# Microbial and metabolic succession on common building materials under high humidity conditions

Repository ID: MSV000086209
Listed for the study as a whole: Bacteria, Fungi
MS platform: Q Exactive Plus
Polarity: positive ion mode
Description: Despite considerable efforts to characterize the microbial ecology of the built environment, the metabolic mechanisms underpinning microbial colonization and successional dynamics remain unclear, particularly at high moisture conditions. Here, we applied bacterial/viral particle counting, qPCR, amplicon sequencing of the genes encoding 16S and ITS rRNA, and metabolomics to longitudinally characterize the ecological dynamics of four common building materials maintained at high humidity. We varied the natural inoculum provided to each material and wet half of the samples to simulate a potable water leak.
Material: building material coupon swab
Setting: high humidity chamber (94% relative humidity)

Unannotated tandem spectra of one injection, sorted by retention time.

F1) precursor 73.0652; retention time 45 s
| m/z | rel. int. |
|---|---|
| 51.0748 | 7 |
| 51.8452 | 5 |
| 55.0548 | 44 |
| 56.0501 | 27 |
| 56.9653 | 6 |
| 57.0340 | 5 |
| 62.6959 | 6 |
| 63.8235 | 6 |
| 73.0653 | 100 |

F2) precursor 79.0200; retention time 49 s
| m/z | rel. int. |
|---|---|
| 56.9655 | 57 |
| 60.2603 | 6 |
| 61.0111 | 17 |
| 63.8994 | 6 |
| 63.9982 | 48 |
| 71.5575 | 8 |
| 79.0216 | 100 |

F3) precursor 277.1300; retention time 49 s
| m/z | rel. int. |
|---|---|
| 105.0185 | 5 |
| 111.0078 | 4 |
| 114.0914 | 4 |
| 115.0388 | 17 |
| 129.0179 | 19 |
| 133.0491 | 10 |
| 157.0491 | 100 |
| 253.8812 | 4 |

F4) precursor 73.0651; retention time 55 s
| m/z | rel. int. |
|---|---|
| 55.0549 | 57 |
| 56.0501 | 15 |
| 56.9653 | 7 |
| 62.7161 | 7 |
| 64.6087 | 7 |
| 73.0653 | 100 |

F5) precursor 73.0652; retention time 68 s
| m/z | rel. int. |
|---|---|
| 55.0548 | 7 |
| 56.9654 | 100 |
| 73.0653 | 15 |

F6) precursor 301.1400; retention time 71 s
| m/z | rel. int. |
|---|---|
| 84.9601 | 100 |
| 186.9223 | 24 |
| 190.9156 | 24 |
| 198.8895 | 32 |
| 204.9325 | 9 |
| 208.9255 | 11 |
| 214.9171 | 99 |
| 214.9698 | 10 |
| 215.0953 | 11 |
| 215.9022 | 8 |
| 216.8999 | 46 |
| 216.9509 | 24 |
| 218.9099 | 65 |
| 232.9274 | 88 |
| 233.1057 | 25 |
| 234.9609 | 10 |
| 236.9203 | 44 |
| 242.8796 | 19 |
| 250.9384 | 22 |
| 254.9310 | 8 |
| 260.8894 | 28 |
| 301.1385 | 46 |

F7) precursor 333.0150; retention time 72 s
| m/z | rel. int. |
|---|---|
| 84.9601 | 23 |
| 148.8093 | 4 |
| 158.9274 | 8 |
| 186.9227 | 21 |
| 198.9395 | 9 |
| 200.9384 | 5 |
| 204.9327 | 16 |
| 214.9169 | 100 |
| 216.9502 | 38 |
| 218.9837 | 8 |
| 219.9091 | 4 |
| 220.9063 | 5 |
| 232.9268 | 80 |
| 234.9615 | 18 |
| 235.0091 | 5 |
| 250.9394 | 22 |
| 280.8035 | 4 |
| 287.8827 | 6 |
| 292.9804 | 8 |
| 305.8963 | 6 |

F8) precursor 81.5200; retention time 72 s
| m/z | rel. int. |
|---|---|
| 56.9656 | 26 |
| 58.9984 | 8 |
| 60.9582 | 9 |
| 71.0296 | 100 |
| 72.0285 | 12 |

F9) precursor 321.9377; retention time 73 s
| m/z | rel. int. |
|---|---|
| 84.9601 | 35 |
| 158.9276 | 13 |
| 186.9228 | 19 |
| 194.8942 | 7 |
| 197.0119 | 5 |
| 198.9401 | 6 |
| 204.9331 | 7 |
| 212.9039 | 7 |
| 214.9171 | 100 |
| 216.9497 | 27 |
| 232.9271 | 67 |
| 234.9609 | 13 |
| 250.9389 | 20 |
| 256.8951 | 14 |
| 256.9310 | 18 |
| 257.9308 | 6 |
| 274.9406 | 5 |
| 280.0542 | 4 |
| 303.0051 | 6 |

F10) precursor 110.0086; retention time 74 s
| m/z | rel. int. |
|---|---|
| 56.9654 | 100 |
| 70.0131 | 27 |
| 79.0182 | 82 |
| 87.0044 | 7 |
| 88.0235 | 40 |

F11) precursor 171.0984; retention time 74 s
| m/z | rel. int. |
|---|---|
| 69.0705 | 7 |
| 71.9523 | 6 |
| 84.9600 | 100 |
| 88.9529 | 48 |
| 102.0218 | 5 |
| 102.9702 | 6 |
| 109.9587 | 14 |
| 112.0062 | 20 |
| 125.9860 | 6 |
| 130.0165 | 31 |
| 130.9656 | 5 |
| 131.0185 | 6 |
| 171.0986 | 53 |

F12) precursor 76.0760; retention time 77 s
| m/z | rel. int. |
|---|---|
| 56.9654 | 62 |
| 58.0658 | 100 |
| 59.0736 | 36 |
| 67.5104 | 4 |
| 76.0761 | 36 |

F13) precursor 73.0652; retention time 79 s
| m/z | rel. int. |
|---|---|
| 55.0548 | 19 |
| 56.0501 | 8 |
| 56.9655 | 100 |
| 58.0658 | 6 |
| 73.0654 | 32 |

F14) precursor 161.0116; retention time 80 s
| m/z | rel. int. |
|---|---|
| 84.9600 | 100 |
| 102.9703 | 7 |
| 125.9860 | 13 |

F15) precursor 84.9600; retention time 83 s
| m/z | rel. int. |
|---|---|
| 56.9654 | 100 |
| 84.9600 | 46 |

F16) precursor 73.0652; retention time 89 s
| m/z | rel. int. |
|---|---|
| 55.0548 | 51 |
| 55.3582 | 7 |
| 56.0499 | 10 |
| 56.9654 | 44 |
| 73.0653 | 100 |

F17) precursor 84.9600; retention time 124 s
| m/z | rel. int. |
|---|---|
| 56.9655 | 100 |
| 57.0341 | 13 |
| 67.0171 | 18 |
| 67.0548 | 25 |
| 84.9600 | 71 |

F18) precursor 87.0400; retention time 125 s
| m/z | rel. int. |
|---|---|
| 56.9653 | 79 |
| 59.0496 | 83 |
| 69.0702 | 14 |
| 70.0657 | 100 |

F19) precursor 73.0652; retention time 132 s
| m/z | rel. int. |
|---|---|
| 55.0549 | 21 |
| 73.0653 | 100 |

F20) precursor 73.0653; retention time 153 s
| m/z | rel. int. |
|---|---|
| 51.2163 | 5 |
| 51.6861 | 5 |
| 55.0549 | 35 |
| 55.1048 | 5 |
| 56.0501 | 14 |
| 56.9654 | 6 |
| 60.2590 | 5 |
| 62.7034 | 5 |
| 73.0653 | 100 |

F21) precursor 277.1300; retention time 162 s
| m/z | rel. int. |
|---|---|
| 114.0914 | 5 |
| 115.0389 | 17 |
| 129.0180 | 17 |
| 133.0494 | 9 |
| 139.0023 | 4 |
| 157.0491 | 100 |
| 158.0526 | 4 |

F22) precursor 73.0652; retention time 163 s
| m/z | rel. int. |
|---|---|
| 53.3023 | 10 |
| 55.0548 | 32 |
| 56.0501 | 18 |
| 56.9654 | 11 |
| 61.9021 | 13 |
| 73.0653 | 100 |

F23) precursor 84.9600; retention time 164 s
| m/z | rel. int. |
|---|---|
| 56.9654 | 100 |
| 67.0171 | 5 |
| 67.0548 | 9 |
| 69.0338 | 8 |
| 84.9599 | 36 |

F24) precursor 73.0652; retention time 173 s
| m/z | rel. int. |
|---|---|
| 52.2135 | 6 |
| 53.6334 | 5 |
| 55.0548 | 41 |
| 56.0501 | 9 |
| 56.9654 | 7 |
| 60.4298 | 6 |
| 60.8249 | 6 |
| 64.2801 | 6 |
| 65.4040 | 6 |
| 73.0653 | 100 |

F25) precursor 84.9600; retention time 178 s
| m/z | rel. int. |
|---|---|
| 56.9655 | 100 |
| 67.0171 | 12 |
| 67.0546 | 17 |
| 84.9599 | 39 |

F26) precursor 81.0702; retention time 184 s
| m/z | rel. int. |
|---|---|
| 79.0546 | 58 |
| 81.0702 | 100 |

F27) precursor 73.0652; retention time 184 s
| m/z | rel. int. |
|---|---|
| 53.4186 | 9 |
| 55.0548 | 26 |
| 56.9653 | 12 |
| 73.0652 | 100 |

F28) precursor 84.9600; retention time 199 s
| m/z | rel. int. |
|---|---|
| 56.9654 | 100 |
| 67.0170 | 7 |
| 67.0546 | 17 |
| 84.9601 | 36 |

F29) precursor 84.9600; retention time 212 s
| m/z | rel. int. |
|---|---|
| 56.9655 | 100 |
| 57.0339 | 4 |
| 67.0171 | 11 |
| 67.0547 | 15 |
| 84.9601 | 35 |

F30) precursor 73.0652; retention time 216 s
| m/z | rel. int. |
|---|---|
| 53.4189 | 6 |
| 55.0548 | 48 |
| 56.0500 | 14 |
| 56.9654 | 8 |
| 68.7940 | 6 |
| 73.0652 | 100 |

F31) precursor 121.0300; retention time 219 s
| m/z | rel. int. |
|---|---|
| 59.0497 | 4 |
| 84.9600 | 100 |
| 93.0702 | 10 |
| 102.9702 | 7 |
| 121.0283 | 4 |

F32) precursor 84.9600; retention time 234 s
| m/z | rel. int. |
|---|---|
| 56.9655 | 100 |
| 67.0170 | 8 |
| 67.0548 | 11 |
| 84.9601 | 42 |

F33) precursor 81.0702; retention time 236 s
| m/z | rel. int. |
|---|---|
| 79.0546 | 49 |
| 81.0702 | 100 |

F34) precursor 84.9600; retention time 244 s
| m/z | rel. int. |
|---|---|
| 56.9655 | 100 |
| 67.0170 | 9 |
| 67.0544 | 6 |
| 84.9600 | 38 |

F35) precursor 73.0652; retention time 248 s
| m/z | rel. int. |
|---|---|
| 53.4209 | 5 |
| 55.0549 | 53 |
| 56.0500 | 7 |
| 56.9653 | 6 |
| 64.2161 | 5 |
| 64.2203 | 5 |
| 69.1087 | 5 |
| 73.0652 | 100 |

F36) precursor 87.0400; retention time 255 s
| m/z | rel. int. |
|---|---|
| 56.9655 | 100 |
| 59.0496 | 31 |
| 69.0704 | 8 |
| 70.0656 | 42 |

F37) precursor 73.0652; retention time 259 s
| m/z | rel. int. |
|---|---|
| 52.7265 | 5 |
| 53.4241 | 8 |
| 55.0549 | 52 |
| 56.0502 | 9 |
| 56.9654 | 8 |
| 67.5525 | 5 |
| 73.0653 | 100 |

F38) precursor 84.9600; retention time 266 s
| m/z | rel. int. |
|---|---|
| 56.9654 | 100 |
| 60.9348 | 4 |
| 67.0171 | 10 |
| 67.0548 | 8 |
| 84.9600 | 38 |

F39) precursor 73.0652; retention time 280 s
| m/z | rel. int. |
|---|---|
| 55.0548 | 47 |
| 56.0501 | 16 |
| 56.9652 | 12 |
| 73.0653 | 100 |

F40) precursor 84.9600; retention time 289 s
| m/z | rel. int. |
|---|---|
| 56.9655 | 100 |
| 67.0172 | 10 |
| 67.0547 | 13 |
| 84.9599 | 46 |

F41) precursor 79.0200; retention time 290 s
| m/z | rel. int. |
|---|---|
| 50.6365 | 6 |
| 51.7217 | 6 |
| 56.9101 | 7 |
| 56.9654 | 100 |
| 61.0112 | 9 |
| 63.9982 | 53 |
| 79.0217 | 87 |

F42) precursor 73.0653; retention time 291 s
| m/z | rel. int. |
|---|---|
| 50.8979 | 4 |
| 52.5545 | 4 |
| 55.0548 | 34 |
| 56.0500 | 10 |
| 56.9654 | 6 |
| 57.7230 | 5 |
| 70.8357 | 5 |
| 73.0653 | 100 |

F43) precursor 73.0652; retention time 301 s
| m/z | rel. int. |
|---|---|
| 55.0548 | 31 |
| 56.0501 | 14 |
| 57.0702 | 7 |
| 59.7551 | 6 |
| 73.0652 | 100 |

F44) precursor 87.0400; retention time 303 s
| m/z | rel. int. |
|---|---|
| 56.9655 | 100 |
| 59.0497 | 20 |
| 70.0656 | 33 |

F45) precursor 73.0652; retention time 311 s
| m/z | rel. int. |
|---|---|
| 55.0548 | 56 |
| 56.0501 | 15 |
| 56.9653 | 10 |
| 59.1313 | 8 |
| 73.0653 | 100 |

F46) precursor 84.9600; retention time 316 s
| m/z | rel. int. |
|---|---|
| 56.9655 | 100 |
| 67.0170 | 10 |
| 67.0546 | 15 |
| 84.9601 | 41 |

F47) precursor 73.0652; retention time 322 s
| m/z | rel. int. |
|---|---|
| 53.2754 | 8 |
| 55.0548 | 23 |
| 56.0501 | 10 |
| 56.3582 | 8 |
| 56.9833 | 7 |
| 62.6611 | 7 |
| 63.7320 | 8 |
| 63.8934 | 9 |
| 73.0651 | 100 |

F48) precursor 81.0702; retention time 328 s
| m/z | rel. int. |
|---|---|
| 79.0546 | 73 |
| 81.0703 | 100 |

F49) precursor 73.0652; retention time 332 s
| m/z | rel. int. |
|---|---|
| 55.0548 | 47 |
| 56.9654 | 10 |
| 61.2102 | 7 |
| 63.9248 | 7 |
| 65.3960 | 7 |
| 73.0653 | 100 |

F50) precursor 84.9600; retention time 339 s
| m/z | rel. int. |
|---|---|
| 56.9654 | 100 |
| 57.0340 | 5 |
| 67.0171 | 7 |
| 67.0547 | 12 |
| 84.9601 | 51 |

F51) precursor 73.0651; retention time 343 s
| m/z | rel. int. |
|---|---|
| 53.0394 | 5 |
| 53.4180 | 7 |
| 55.0548 | 40 |
| 56.0501 | 13 |
| 56.9656 | 6 |
| 73.0653 | 100 |

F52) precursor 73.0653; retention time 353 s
| m/z | rel. int. |
|---|---|
| 50.6358 | 9 |
| 51.4898 | 11 |
| 55.0548 | 52 |
| 56.0501 | 12 |
| 56.7843 | 6 |
| 56.9654 | 11 |
| 60.2617 | 7 |
| 73.0654 | 100 |

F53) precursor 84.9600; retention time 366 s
| m/z | rel. int. |
|---|---|
| 56.9655 | 97 |
| 66.0426 | 12 |
| 67.0171 | 100 |
| 67.0547 | 10 |
| 84.9601 | 28 |

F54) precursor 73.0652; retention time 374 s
| m/z | rel. int. |
|---|---|
| 50.1156 | 7 |
| 55.0549 | 38 |
| 56.0500 | 17 |
| 56.9655 | 10 |
| 67.9339 | 8 |
| 73.0652 | 100 |

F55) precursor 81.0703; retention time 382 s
| m/z | rel. int. |
|---|---|
| 79.0547 | 75 |
| 81.0703 | 100 |

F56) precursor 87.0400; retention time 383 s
| m/z | rel. int. |
|---|---|
| 56.9655 | 100 |
| 59.0498 | 12 |
| 64.0739 | 7 |
| 70.0657 | 41 |

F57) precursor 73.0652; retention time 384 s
| m/z | rel. int. |
|---|---|
| 54.0614 | 9 |
| 55.0549 | 26 |
| 55.0714 | 11 |
| 56.0501 | 19 |
| 56.4724 | 11 |
| 60.2611 | 16 |
| 73.0652 | 100 |

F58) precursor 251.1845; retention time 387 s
| m/z | rel. int. |
|---|---|
| 59.0497 | 16 |
| 98.9842 | 15 |
| 101.0600 | 5 |
| 120.0569 | 18 |
| 149.0229 | 100 |
| 186.9218 | 4 |
| 214.9171 | 14 |
| 232.9279 | 5 |

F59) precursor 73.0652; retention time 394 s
| m/z | rel. int. |
|---|---|
| 50.1763 | 11 |
| 51.4932 | 9 |
| 52.4094 | 9 |
| 52.8194 | 9 |
| 54.7004 | 9 |
| 55.0548 | 25 |
| 56.0501 | 15 |
| 58.8675 | 8 |
| 60.2612 | 11 |
| 71.0949 | 9 |
| 73.0653 | 100 |

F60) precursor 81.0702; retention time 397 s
| m/z | rel. int. |
|---|---|
| 79.0546 | 58 |
| 81.0702 | 100 |

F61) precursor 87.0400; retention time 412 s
| m/z | rel. int. |
|---|---|
| 56.9654 | 100 |
| 59.0496 | 27 |
| 70.0656 | 43 |
| 79.0181 | 9 |

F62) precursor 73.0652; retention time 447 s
| m/z | rel. int. |
|---|---|
| 52.9781 | 8 |
| 53.6077 | 8 |
| 55.0548 | 21 |
| 56.0501 | 15 |
| 66.9987 | 7 |
| 73.0652 | 100 |

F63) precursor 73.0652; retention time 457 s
| m/z | rel. int. |
|---|---|
| 50.6367 | 30 |
| 54.5169 | 21 |
| 55.0548 | 32 |
| 58.4779 | 19 |
| 62.7550 | 21 |
| 73.0653 | 100 |
